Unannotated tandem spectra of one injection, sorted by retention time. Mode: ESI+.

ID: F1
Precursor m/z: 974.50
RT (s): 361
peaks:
112.8946 ... 4
211.0788 ... 7
307.9376 ... 9
337.9486 ... 12
588.7098 ... 5
846.3588 ... 6
870.3120 ... 4
892.3197 ... 4
928.5326 ... 6
944.2842 ... 4
944.3657 ... 21
945.3485 ... 21
951.2491 ... 4
953.0444 ... 4
955.0945 ... 4
961.3841 ... 12
963.6046 ... 6
965.8479 ... 6
966.3362 ... 100
967.3270 ... 61
967.4147 ... 13
968.3257 ... 17
968.3926 ... 6
969.2963 ... 4
969.3459 ... 9

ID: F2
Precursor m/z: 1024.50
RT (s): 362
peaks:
112.8910 ... 27
114.8901 ... 18
116.8844 ... 4
173.1131 ... 21
211.0848 ... 26
307.9401 ... 67
309.9409 ... 14
337.9465 ... 100
339.9436 ... 10
348.9939 ... 5
728.4505 ... 22
822.3574 ... 15
846.3465 ... 8
961.4728 ... 17
990.5553 ... 34
994.4705 ... 17
1003.2675 ... 9
1004.2894 ... 94
1005.0352 ... 34
1005.4606 ... 26
1008.3419 ... 43
1010.8772 ... 26
1010.9446 ... 17
1015.4307 ... 17
1015.6962 ... 26
1016.5512 ... 26
1016.9163 ... 34
1018.5607 ... 9
1020.2426 ... 34
1021.9257 ... 26

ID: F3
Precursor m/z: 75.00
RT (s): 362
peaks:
53.0036 ... 15
53.0388 ... 4
55.0550 ... 11
56.0502 ... 16
59.0511 ... 100
60.0449 ... 14
61.0395 ... 16
65.0384 ... 5
69.0443 ... 15
70.0643 ... 7
72.0449 ... 8

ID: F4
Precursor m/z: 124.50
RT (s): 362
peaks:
55.0552 ... 16
56.0499 ... 10
58.0307 ... 10
58.0657 ... 75
59.0485 ... 49
59.0721 ... 13
61.0402 ... 8
65.0396 ... 30
66.0425 ... 10
67.0543 ... 13
69.0348 ... 9
70.0658 ... 23
72.0800 ... 8
73.0639 ... 12
77.0384 ... 19
79.0555 ... 8
81.0703 ... 10
83.0574 ... 7
84.0481 ... 8
86.0968 ... 8
89.0620 ... 8
91.0535 ... 22
93.0617 ... 11
98.0598 ... 13
100.0741 ... 19
101.0582 ... 11
103.0544 ... 8
105.0691 ... 9
109.0087 ... 10
109.0665 ... 9
111.0860 ... 11
114.0883 ... 7
118.0859 ... 100
121.0276 ... 28
121.0884 ... 7
122.0932 ... 12

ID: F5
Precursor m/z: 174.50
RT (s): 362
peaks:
59.0587 ... 6
69.0691 ... 13
70.0640 ... 14
71.0599 ... 7
73.0637 ... 5
86.0954 ... 64
87.0987 ... 7
97.0640 ... 5
98.0589 ... 20
99.0606 ... 4
103.0529 ... 8
105.0685 ... 18
112.0738 ... 5
115.0751 ... 6
120.0801 ... 30
125.1073 ... 15
126.0908 ... 100
127.0946 ... 5
127.1224 ... 72
128.1265 ... 9
132.1034 ... 13
133.0644 ... 31
134.0685 ... 5
135.0445 ... 7
143.1172 ... 12
149.0208 ... 10
155.1158 ... 11
156.1038 ... 18
157.0986 ... 5
158.0854 ... 4
159.0970 ... 4
162.1136 ... 12
166.0845 ... 4

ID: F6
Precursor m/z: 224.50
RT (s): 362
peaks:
59.0579 ... 11
85.0262 ... 23
91.0523 ... 8
93.0690 ... 11
110.0581 ... 16
115.0558 ... 14
117.0600 ... 14
120.0830 ... 9
121.0295 ... 8
126.0905 ... 8
129.0619 ... 10
132.0797 ... 10
149.0223 ... 49
152.0700 ... 57
157.0788 ... 8
158.0787 ... 9
159.0641 ... 22
160.0740 ... 100
161.0788 ... 13
165.0553 ... 13
173.0813 ... 11
173.1273 ... 23
177.0530 ... 9
177.1252 ... 8
185.0679 ... 8
185.1278 ... 13
205.0957 ... 10
205.1581 ... 26
207.1112 ... 10
208.1321 ... 9
211.0784 ... 8
214.0931 ... 10
216.0860 ... 8
217.1030 ... 21
218.1283 ... 35
220.1829 ... 13

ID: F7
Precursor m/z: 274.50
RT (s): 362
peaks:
108.0428 ... 8
121.0290 ... 5
149.0230 ... 100
150.0263 ... 11
182.0808 ... 21
205.0861 ... 6
219.1246 ... 5
262.0404 ... 22

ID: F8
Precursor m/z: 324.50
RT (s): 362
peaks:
110.0700 ... 6
111.1179 ... 5
127.1257 ... 5
140.0158 ... 10
142.0368 ... 6
152.0698 ... 30
157.0793 ... 5
166.0331 ... 5
173.1303 ... 100
174.1365 ... 9
197.9267 ... 7
208.0426 ... 9
215.0313 ... 7
226.0525 ... 5
249.1202 ... 5
293.1762 ... 7
297.1309 ... 6
301.1493 ... 13
302.1519 ... 8
303.0675 ... 7
305.1196 ... 5
305.1495 ... 10
307.1221 ... 8
307.9481 ... 6
308.1341 ... 9
309.1272 ... 6
312.1023 ... 18
312.2105 ... 6
313.1149 ... 7
314.1749 ... 6
317.1205 ... 5
319.1103 ... 7
321.1228 ... 10
321.9141 ... 5
321.9890 ... 6
322.1819 ... 5

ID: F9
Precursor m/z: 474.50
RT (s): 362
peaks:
147.0637 ... 30
148.0675 ... 7
149.0551 ... 8
173.1295 ... 21
195.1120 ... 8
207.0309 ... 35
221.0829 ... 57
222.0885 ... 14
223.0729 ... 13
225.0438 ... 8
281.0510 ... 36
295.1053 ... 30
296.1036 ... 11
327.1179 ... 8
339.9629 ... 8
341.0149 ... 99
342.0228 ... 27
343.0168 ... 19
369.1212 ... 37
370.1289 ... 21
429.0887 ... 67
430.0911 ... 27
431.0891 ... 27
445.1215 ... 100
446.1183 ... 44
447.1203 ... 34
450.1951 ... 10
454.1577 ... 12
459.1703 ... 25
460.1760 ... 9
461.1681 ... 8
462.1446 ... 25
462.2015 ... 8
463.1491 ... 9
471.1908 ... 9
472.2455 ... 8

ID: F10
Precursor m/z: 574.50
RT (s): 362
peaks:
112.8930 ... 42
173.1291 ... 24
221.0805 ... 52
222.0828 ... 39
223.0805 ... 59
226.0321 ... 27
227.0737 ... 36
228.8177 ... 27
281.0513 ... 46
297.1017 ... 26
307.9383 ... 67
321.9728 ... 49
337.9511 ... 78
339.9488 ... 34
355.0703 ... 34
366.1471 ... 23
369.1286 ... 35
370.1194 ... 23
402.1988 ... 73
421.2628 ... 25
430.1497 ... 25
486.0538 ... 27
500.9299 ... 27
551.2186 ... 50
553.0769 ... 28
556.3087 ... 25
557.2595 ... 100
558.2701 ... 65
560.3368 ... 65
562.3885 ... 29
562.5694 ... 29
563.2227 ... 43
564.3964 ... 22
568.1973 ... 29
570.3702 ... 44
572.3351 ... 40

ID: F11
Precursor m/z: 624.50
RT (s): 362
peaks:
147.0610 ... 6
221.0885 ... 17
222.0879 ... 6
233.0741 ... 5
266.9978 ... 11
281.0477 ... 13
283.0561 ... 5
299.0644 ... 4
307.9433 ... 5
309.9321 ... 5
337.9485 ... 8
339.9485 ... 4
355.0727 ... 60
356.0764 ... 18
357.0681 ... 15
358.0653 ... 6
400.9861 ... 6
415.0465 ... 10
525.2848 ... 4
601.3943 ... 5
608.3371 ... 7
610.1877 ... 100
611.1883 ... 52
611.3270 ... 4
612.1806 ... 36
613.1832 ... 12
614.1785 ... 11
615.1978 ... 6
617.4100 ... 23
618.4029 ... 7
620.2984 ... 4

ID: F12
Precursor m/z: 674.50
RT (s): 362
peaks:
112.8976 ... 10
114.8939 ... 11
147.0669 ... 11
211.0811 ... 12
221.0870 ... 25
281.0570 ... 19
307.9317 ... 17
309.9340 ... 9
321.9613 ... 9
337.9454 ... 39
338.9512 ... 10
339.9530 ... 10
341.0213 ... 41
342.0155 ... 20
343.0216 ... 9
344.0205 ... 9
350.0904 ... 9
355.0703 ... 33
356.0716 ... 11
376.9357 ... 9
429.0850 ... 100
430.0847 ... 16
431.0776 ... 23
474.9985 ... 11
652.2599 ... 9
653.3872 ... 12
655.3574 ... 50
656.3598 ... 19
657.2286 ... 22
659.9539 ... 12
662.5359 ... 9
663.2704 ... 9
664.2600 ... 25
666.1577 ... 12
669.3651 ... 9
671.3801 ... 13

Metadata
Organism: Homo sapiens
MS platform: TripleTOF 5600+
Sample: clinical group: NASH without carcinoma; material: serum; method: SWATH positive mode
Project: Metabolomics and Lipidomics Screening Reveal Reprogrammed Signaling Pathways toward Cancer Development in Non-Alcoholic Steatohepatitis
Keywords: NASH, HCC, Cancer, Metabolomics
